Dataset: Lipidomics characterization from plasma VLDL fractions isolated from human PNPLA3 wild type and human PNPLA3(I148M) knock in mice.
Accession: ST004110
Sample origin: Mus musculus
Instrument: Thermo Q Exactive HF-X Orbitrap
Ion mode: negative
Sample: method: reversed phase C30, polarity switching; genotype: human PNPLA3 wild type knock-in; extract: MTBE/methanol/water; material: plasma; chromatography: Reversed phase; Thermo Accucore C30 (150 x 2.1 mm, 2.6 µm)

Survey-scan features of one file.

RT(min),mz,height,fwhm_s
4.89,424.8887,1.4e5,5
4.89,225.9083,9.2e4,7
4.89,316.0962,7.4e4,34
4.89,227.9065,6.9e4,7
4.89,359.1083,6.4e4,7
4.89,554.9392,6.3e4,22
4.89,243.0606,6.3e4,14
4.90,207.9309,2.9e5,5
4.90,224.8743,1.1e5,8
4.90,325.1845,1.0e5,35
4.90,272.0508,7.0e4,71
4.90,212.9790,6.0e4,60
4.93,636.3505,1.7e5,11
4.93,372.1141,7.7e4,24
4.93,704.3383,6.2e4,7
4.95,343.0872,2.1e5,24
4.95,652.8290,1.4e5,22
4.95,550.9453,1.2e5,26
4.95,576.8827,7.3e4,38
4.95,383.0800,6.8e4,11
4.98,508.3413,2.1e5,12
4.98,265.0714,1.3e5,30
4.98,249.9640,7.4e4,17
4.99,466.9448,8.8e4,108
4.99,249.0142,7.4e4,11
5.01,244.0554,8.0e4,31
5.01,522.9100,7.6e4,25
5.01,588.8353,7.3e4,45
5.01,644.8045,6.4e4,27
5.02,251.0917,7.9e4,41
5.02,590.8978,7.3e4,73
5.03,616.8702,1.1e5,42
5.03,371.1189,8.2e4,96
5.03,634.8806,7.9e4,44
5.03,571.8940,6.1e4,10
5.05,458.8946,8.5e4,106
5.05,248.7301,7.6e4,13
5.05,285.9092,7.1e4,33
5.06,594.3782,9.6e4,11
5.06,636.8776,7.2e4,24
5.06,573.8915,7.2e4,22
5.06,690.7840,6.0e4,34
5.08,638.8131,9.8e4,21
5.08,508.8932,8.0e4,75
5.09,506.8722,8.5e4,37
5.09,621.8676,6.1e4,45
5.16,224.8726,1.1e5,10
5.17,480.3102,2.9e5,9
5.17,249.9640,6.3e4,15
5.23,446.9062,1.6e5,11
5.23,514.8938,1.4e5,15
5.23,353.9548,6.5e4,10
5.24,248.9536,2.8e5,32
5.24,249.0069,2.4e5,18
5.24,248.9368,1.3e5,8
5.26,210.8839,1.6e5,4
5.26,285.9091,6.6e4,12
5.26,248.7300,6.5e4,8
5.29,294.9540,6.5e4,16
5.30,212.9648,7.2e4,90
5.32,242.1766,6.5e4,35
5.33,508.8925,8.6e4,14
5.35,480.9606,6.0e4,13
5.36,522.9098,6.5e4,12
5.38,224.8712,1.1e5,23
5.38,576.8826,7.8e4,8
5.41,230.9560,8.2e4,29
5.42,248.9494,1.4e5,15
5.45,602.8537,7.6e4,91
5.47,249.0016,2.2e5,17
5.48,248.8262,7.8e4,12
5.48,249.9635,6.2e4,18
5.51,506.8724,6.5e4,12
5.54,304.9142,6.6e4,7
5.57,556.8709,8.8e4,23
5.59,262.9896,8.6e4,74
5.60,294.9537,8.4e4,4
5.68,249.1156,6.1e4,9
5.69,584.8406,7.1e4,43
5.69,576.8823,6.4e4,12
5.71,688.7875,6.0e4,10
5.74,304.9145,6.9e4,4
5.74,362.9414,6.2e4,45
5.77,582.8818,6.1e4,6
5.81,224.8728,1.1e5,21
5.81,249.0144,6.1e4,8
5.84,638.8127,7.7e4,7
5.87,486.9519,7.6e4,17
5.94,548.8828,9.0e4,21
5.94,242.1765,7.7e4,21
5.96,249.0017,3.0e5,6
5.96,248.9492,1.8e5,11
5.96,316.0962,6.8e4,63
5.99,346.8601,6.4e4,12
6.03,224.8704,1.1e5,28
6.03,248.8275,8.1e4,28
6.03,249.0142,6.3e4,9
6.08,249.9640,6.1e4,17
6.09,210.8839,3.0e5,6
6.09,233.9309,2.1e5,4
